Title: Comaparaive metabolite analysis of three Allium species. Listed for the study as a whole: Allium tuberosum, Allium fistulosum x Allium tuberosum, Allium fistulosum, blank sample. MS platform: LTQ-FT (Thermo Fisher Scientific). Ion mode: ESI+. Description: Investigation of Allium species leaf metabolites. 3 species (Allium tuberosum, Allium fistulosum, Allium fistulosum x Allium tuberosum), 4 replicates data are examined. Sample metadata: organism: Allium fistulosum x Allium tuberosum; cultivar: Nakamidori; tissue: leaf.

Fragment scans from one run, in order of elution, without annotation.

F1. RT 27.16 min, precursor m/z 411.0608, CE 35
MZ = { 214.9966, 225.2363, 233.2657, 242.9124, 253.2285, 255.1209, 283.1622, 320.8894, 321.8354, 331.3343, 338.2768, 342.9260, 352.1966, 353.0464, 364.4351, 365.2613, 366.9243, 367.8266, 374.6703, 375.4066, 380.3342, 388.7262, 392.7824, 393.9213, 395.0251, 396.0175, 400.3407, 402.7925 };
I = { 14, 6, 7, 6, 7, 21, 9, 66, 7, 6, 26, 8, 6, 11, 6, 5, 45, 7, 26, 6, 8, 6, 49, 10, 100, 53, 13, 5 };

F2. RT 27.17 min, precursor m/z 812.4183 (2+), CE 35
MZ = { 666.3550, 667.0799, 680.2397, 681.0207, 722.9056, 723.6481, 728.0716, 729.0341, 736.6913, 737.3831, 738.0475, 788.9103, 789.6141, 794.2411, 802.3403, 803.0374, 1066.4995, 1067.5137, 1164.6343, 1165.5990, 1166.5894, 1167.5121, 1222.6519, 1223.6425 };
I = { 10, 12, 25, 50, 8, 10, 5, 4, 32, 100, 26, 23, 10, 11, 4, 9, 6, 6, 7, 12, 17, 4, 6, 8 };

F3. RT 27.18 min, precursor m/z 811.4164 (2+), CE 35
MZ = { 666.0656, 680.0920, 681.0105, 722.6006, 736.5963, 737.5635, 788.1055, 789.0099, 793.1129, 794.1437, 801.7133, 1065.4851, 1066.5344, 1164.5419, 1165.5494, 1221.5570, 1222.5708 };
I = { 15, 47, 11, 15, 100, 18, 17, 5, 6, 4, 7, 7, 4, 16, 11, 6, 6 };

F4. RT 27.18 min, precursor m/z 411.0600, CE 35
MZ = { 196.9419, 215.1605, 255.0879, 271.2078, 295.1492, 297.1728, 305.1459, 321.1405, 325.0136, 327.0466, 336.9994, 338.0233, 353.0317, 354.7869, 365.2426, 367.0331, 368.1975, 382.9169, 392.3721, 393.2746, 395.0180, 396.0609, 401.7231 };
I = { 4, 28, 28, 5, 8, 5, 8, 31, 6, 6, 8, 18, 10, 7, 8, 37, 4, 6, 12, 12, 100, 20, 5 };

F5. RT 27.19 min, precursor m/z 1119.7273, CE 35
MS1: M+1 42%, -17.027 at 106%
MZ = { 488.2171, 510.2692, 583.6754, 625.9720, 661.2492, 662.0500, 760.5585, 794.4204, 851.2941, 881.7300, 907.9448, 909.5601, 926.7490, 939.2192, 943.1741, 962.0718, 988.3840, 1022.6293, 1033.5679, 1040.4484, 1076.3866, 1083.5986, 1089.1368, 1092.4697, 1093.1060, 1094.8491, 1097.6107, 1101.2629 };
I = { 10, 12, 13, 21, 58, 18, 27, 21, 30, 29, 26, 10, 42, 9, 44, 100, 16, 22, 9, 88, 11, 28, 27, 11, 34, 14, 74, 45 };

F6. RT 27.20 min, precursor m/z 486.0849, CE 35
MZ = { 162.1007, 179.0979, 202.1502, 219.0697, 282.9816, 308.1499, 348.0851, 356.9020, 410.9135, 412.9958, 471.0219 };
I = { 5, 9, 11, 100, 7, 9, 26, 68, 14, 5, 4 };

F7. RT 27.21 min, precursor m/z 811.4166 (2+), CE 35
MZ = { 665.7912, 666.5886, 680.0917, 681.0712, 722.3171, 723.0479, 736.6226, 737.6277, 788.1202, 793.2001, 801.6285, 994.4213, 1065.4662, 1066.5739, 1164.5696, 1165.5459, 1221.5883, 1222.6359 };
I = { 7, 6, 53, 9, 9, 9, 100, 15, 21, 6, 9, 4, 9, 5, 18, 10, 5, 6 };

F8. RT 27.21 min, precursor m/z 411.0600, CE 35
MZ = { 152.8925, 189.2104, 194.9752, 197.1599, 214.9585, 255.1816, 290.1268, 291.0629, 320.8954, 325.0579, 351.1606, 352.8967, 355.3313, 364.2245, 365.0938, 366.0528, 367.0067, 368.0850, 368.8928, 379.2920, 390.4287, 392.3947, 393.3656, 394.4523, 395.0847, 396.1046, 396.9398, 400.1804 };
I = { 9, 7, 8, 17, 37, 67, 11, 11, 80, 8, 7, 28, 12, 8, 12, 7, 74, 9, 8, 22, 15, 32, 68, 9, 100, 40, 9, 8 };

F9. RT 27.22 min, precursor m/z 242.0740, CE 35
MZ = { 86.0621, 120.8329, 130.1717, 139.0867, 139.8526, 156.0965, 157.0281, 161.8641, 166.1478, 168.0772, 179.0556, 196.0509, 197.8705, 199.1967, 201.0895, 202.0577, 204.1398, 206.1042, 214.0236, 215.2166, 224.1804, 225.0594 };
I = { 5, 17, 20, 6, 20, 24, 8, 13, 30, 65, 19, 10, 23, 10, 25, 16, 70, 43, 75, 7, 100, 38 };

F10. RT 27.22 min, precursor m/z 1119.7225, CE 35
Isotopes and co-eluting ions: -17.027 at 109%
MZ = { 398.9404, 486.4506, 517.7690, 521.1236, 612.0175, 667.6006, 735.3085, 766.6014, 787.7302, 829.4486, 850.4377, 871.1770, 891.0604, 893.2190, 925.2826, 945.3480, 957.1498, 965.2330, 977.8668, 1036.6777, 1055.1973, 1086.9653, 1101.6990 };
I = { 18, 28, 11, 20, 6, 10, 13, 22, 46, 28, 100, 23, 6, 16, 21, 31, 8, 6, 21, 24, 19, 10, 91 };

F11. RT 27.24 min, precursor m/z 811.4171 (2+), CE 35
MZ = { 666.0975, 679.8013, 680.5281, 722.6486, 736.6221, 737.5479, 787.8435, 788.5753, 793.1619, 794.0366, 801.7305, 994.4832, 1065.5314, 1164.5748, 1165.6091, 1221.5594 };
I = { 12, 26, 26, 9, 100, 16, 9, 9, 7, 6, 7, 4, 7, 14, 9, 6 };

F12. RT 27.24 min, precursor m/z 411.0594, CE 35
MZ = { 214.1947, 215.2396, 233.2032, 255.1014, 279.0376, 293.2346, 299.8840, 320.8715, 322.9030, 331.0814, 335.8843, 338.2336, 340.9219, 345.3630, 350.8768, 355.0799, 366.8718, 375.2762, 376.3619, 379.2776, 380.1518, 383.0849, 386.9196, 392.4517, 393.1691, 394.9166, 396.2209, 401.7099 };
I = { 5, 11, 9, 30, 6, 8, 8, 39, 8, 5, 5, 12, 7, 6, 7, 18, 27, 9, 8, 10, 8, 7, 6, 29, 33, 100, 20, 24 };

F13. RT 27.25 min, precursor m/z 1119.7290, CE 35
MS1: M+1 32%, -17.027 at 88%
MZ = { 327.1141, 434.4618, 490.9867, 551.1130, 665.1426, 778.3174, 796.3012, 815.6379, 861.6476, 903.4088, 913.2092, 925.3746, 954.5286, 956.8574, 976.4858, 999.1262, 1002.3401, 1017.4216, 1031.7426, 1036.6003, 1062.0297, 1075.6434, 1101.9512 };
I = { 7, 10, 19, 13, 13, 15, 11, 11, 21, 92, 27, 17, 74, 11, 15, 40, 30, 5, 20, 10, 83, 13, 100 };

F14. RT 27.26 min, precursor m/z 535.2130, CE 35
MZ = { 442.9913, 488.0419, 501.8893, 502.9746, 503.9980, 516.9993, 518.9585 };
I = { 9, 17, 16, 6, 18, 100, 38 };

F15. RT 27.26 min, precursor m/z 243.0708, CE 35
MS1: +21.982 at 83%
MZ = { 97.1201, 110.1047, 116.1239, 127.1627, 142.1645, 159.0967, 170.0054, 184.8903, 187.1780, 196.9996, 199.0183, 200.0831, 201.1569, 202.0224, 205.7883, 213.2595, 216.2209, 219.9557, 222.1418, 225.1847, 227.9039, 229.8997, 234.0328 };
I = { 8, 5, 17, 5, 6, 9, 5, 5, 10, 5, 51, 21, 28, 65, 19, 12, 5, 7, 24, 100, 12, 12, 16 };

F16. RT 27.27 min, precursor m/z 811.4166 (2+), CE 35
MZ = { 666.0543, 680.0480, 680.9900, 722.6400, 723.6255, 727.7777, 736.3364, 737.1650, 788.1630, 789.2936, 793.1660, 794.1826, 802.0400, 994.3884, 1065.6331, 1066.5933, 1164.5720, 1165.4832, 1166.5472, 1221.5586, 1222.6641 };
I = { 14, 66, 13, 12, 5, 7, 74, 100, 32, 5, 8, 8, 7, 6, 10, 5, 18, 15, 5, 8, 6 };

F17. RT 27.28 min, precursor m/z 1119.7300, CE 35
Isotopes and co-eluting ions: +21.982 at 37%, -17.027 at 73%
MZ = { 391.1570, 563.1936, 683.0851, 732.8837, 753.2663, 795.3889, 838.3771, 887.9984, 903.1147, 926.6488, 967.2892, 1005.9849, 1023.0430, 1029.1426, 1057.5123, 1069.3947, 1087.3053, 1089.7197, 1100.9938 };
I = { 80, 35, 68, 32, 39, 50, 50, 24, 36, 28, 19, 12, 18, 20, 18, 24, 69, 100, 17 };

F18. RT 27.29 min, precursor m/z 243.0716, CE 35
MZ = { 88.1068, 102.0875, 121.1029, 143.1088, 149.1780, 165.1801, 172.0380, 181.2345, 184.1758, 185.0166, 195.1984, 196.9864, 199.1260, 200.0791, 202.0606, 209.0824, 219.8671, 220.9770, 222.1531, 223.1045, 225.1296, 226.1286, 226.7367, 229.2389, 231.2680, 235.1305, 235.9994, 238.8979 };
I = { 12, 17, 6, 7, 7, 6, 6, 7, 7, 10, 5, 34, 71, 6, 74, 6, 11, 7, 9, 37, 100, 12, 5, 10, 8, 41, 7, 8 };

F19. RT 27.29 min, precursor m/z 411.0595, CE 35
MZ = { 215.1051, 253.3156, 262.9326, 294.8948, 310.1050, 320.9131, 322.9418, 338.9654, 341.8005, 342.8909, 365.1370, 367.0634, 374.9149, 378.0812, 379.2725, 383.0471, 387.3701, 389.1075, 390.7369, 392.0775, 393.0766, 394.9065, 395.8743, 399.7452, 401.4253, 404.1317, 408.0070 };
I = { 7, 5, 9, 5, 10, 18, 6, 6, 4, 17, 7, 70, 6, 6, 16, 8, 9, 7, 7, 8, 50, 100, 25, 7, 14, 6, 6 };

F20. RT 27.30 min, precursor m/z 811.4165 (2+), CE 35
MZ = { 666.0229, 667.1324, 679.8243, 680.5030, 722.5963, 723.5548, 727.7482, 736.2960, 737.0276, 737.9579, 788.1610, 789.1033, 793.1491, 794.1473, 801.6140, 994.4907, 1065.4644, 1066.5322, 1164.5603, 1165.5625, 1166.5320, 1221.6074, 1222.5939 };
I = { 20, 5, 57, 50, 18, 5, 7, 84, 100, 7, 30, 8, 11, 7, 11, 5, 13, 6, 25, 16, 5, 14, 7 };

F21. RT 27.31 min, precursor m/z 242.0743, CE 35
MZ = { 84.9392, 105.1163, 118.0246, 144.0204, 154.0047, 168.1082, 171.1250, 195.8810, 198.2077, 200.0213, 201.0276, 203.9535, 206.0807, 208.0588, 209.8386, 211.0602, 212.2700, 214.1382, 222.0802, 224.0940, 225.2841, 226.8566, 233.2432 };
I = { 6, 5, 7, 4, 10, 24, 5, 4, 20, 15, 44, 100, 39, 8, 5, 12, 15, 8, 30, 39, 17, 4, 31 };

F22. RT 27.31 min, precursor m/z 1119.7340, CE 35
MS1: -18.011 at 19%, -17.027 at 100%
MZ = { 473.4666, 486.3432, 514.1136, 610.9661, 713.8304, 733.2208, 771.0201, 777.2269, 825.5375, 837.4041, 845.3279, 882.9705, 913.5826, 915.2174, 942.2832, 959.7704, 968.1350, 973.3254, 1038.0095, 1041.8137, 1042.7957, 1044.2363, 1055.5310, 1057.2544, 1086.9166, 1093.1172, 1094.6735, 1100.6257 };
I = { 11, 16, 8, 18, 15, 8, 21, 9, 13, 23, 14, 20, 13, 16, 16, 37, 100, 13, 57, 19, 8, 8, 26, 23, 51, 9, 24, 29 };

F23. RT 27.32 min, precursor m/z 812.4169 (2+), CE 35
MZ = { 666.1339, 666.9998, 679.9449, 680.7227, 681.5104, 723.5456, 728.1472, 736.6746, 737.3381, 738.0065, 788.8532, 789.5081, 794.0932, 795.1036, 802.7501, 1066.5291, 1067.5535, 1164.5468, 1165.6063, 1166.5454, 1167.5358, 1222.5829, 1223.6609 };
I = { 6, 14, 14, 56, 14, 17, 6, 37, 100, 34, 23, 7, 13, 5, 10, 6, 6, 5, 12, 16, 7, 6, 8 };

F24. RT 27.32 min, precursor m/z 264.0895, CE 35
MZ = { 218.0899, 236.0154, 246.0945, 248.9588 };
I = { 5, 4, 6, 100 };

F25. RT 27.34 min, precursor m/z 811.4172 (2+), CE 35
MZ = { 665.8345, 666.5593, 680.0714, 681.0073, 722.3699, 723.0710, 727.6790, 736.5366, 737.4785, 787.8665, 788.5831, 793.2551, 801.7296, 1065.4688, 1066.4906, 1164.5414, 1165.5729, 1221.5918 };
I = { 8, 7, 52, 10, 6, 8, 4, 100, 22, 9, 14, 7, 8, 8, 5, 17, 9, 6 };

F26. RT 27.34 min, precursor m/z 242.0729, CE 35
MZ = { 100.1187, 109.1267, 130.0402, 136.9874, 145.0096, 150.1864, 157.1204, 166.1952, 167.8905, 169.0336, 169.9818, 177.0035, 190.9877, 195.0725, 198.2048, 199.1387, 200.0875, 201.1134, 203.9129, 206.0628, 210.2172, 214.1597, 216.9879, 219.1026, 224.2435, 225.0358, 233.0586, 234.8001 };
I = { 16, 24, 20, 17, 19, 26, 29, 65, 51, 28, 17, 12, 19, 38, 21, 18, 36, 93, 100, 73, 17, 66, 18, 13, 89, 48, 92, 17 };

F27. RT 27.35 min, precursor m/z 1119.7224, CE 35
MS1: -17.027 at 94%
MZ = { 433.1456, 537.3903, 554.9308, 615.3665, 679.4469, 682.3055, 746.0587, 771.5741, 801.1549, 827.8433, 852.3839, 858.1403, 893.8766, 910.5912, 920.1451, 925.1200, 938.3745, 943.4203, 951.3357, 956.8717, 1081.0312, 1082.8010, 1083.5809, 1087.3175, 1089.2539, 1098.9019, 1101.2346 };
I = { 5, 11, 53, 9, 39, 29, 12, 13, 19, 7, 16, 11, 6, 26, 28, 15, 32, 18, 66, 4, 100, 47, 25, 19, 89, 93, 12 };

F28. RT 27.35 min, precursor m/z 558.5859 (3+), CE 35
MZ = { 456.1387, 456.8385, 462.4856, 465.5463, 466.1624, 471.1232, 471.7642, 503.5466, 509.3469, 537.9357, 543.9680, 546.7067, 547.4003, 583.3614, 706.9913 };
I = { 5, 7, 93, 7, 5, 13, 100, 14, 10, 5, 5, 21, 9, 4, 6 };

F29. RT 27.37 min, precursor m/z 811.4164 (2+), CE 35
MZ = { 665.7527, 666.5131, 680.1099, 681.0408, 722.5739, 723.5153, 727.7061, 736.3179, 737.0277, 737.9147, 788.1043, 789.1580, 793.2816, 801.6560, 994.3954, 995.4099, 1065.4464, 1066.4772, 1164.5015, 1165.5210, 1166.5808, 1221.5438, 1222.5410 };
I = { 15, 10, 91, 12, 19, 9, 10, 100, 99, 8, 34, 7, 11, 14, 8, 4, 12, 9, 31, 18, 8, 9, 8 };

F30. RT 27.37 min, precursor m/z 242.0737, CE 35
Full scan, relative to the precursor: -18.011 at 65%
MZ = { 80.9213, 124.8280, 128.0441, 141.9730, 146.0443, 148.1641, 156.9396, 167.1590, 177.8347, 178.9666, 180.9921, 195.8173, 200.1699, 201.0233, 204.0624, 208.9129, 210.0838, 212.0517, 214.1044, 215.0904, 219.0683, 220.1563, 221.1277, 222.9179, 224.1887, 225.2581, 227.2246, 233.1647 };
I = { 18, 8, 10, 24, 8, 34, 6, 11, 8, 14, 14, 22, 29, 22, 39, 14, 33, 15, 54, 24, 25, 19, 66, 15, 100, 7, 18, 15 };
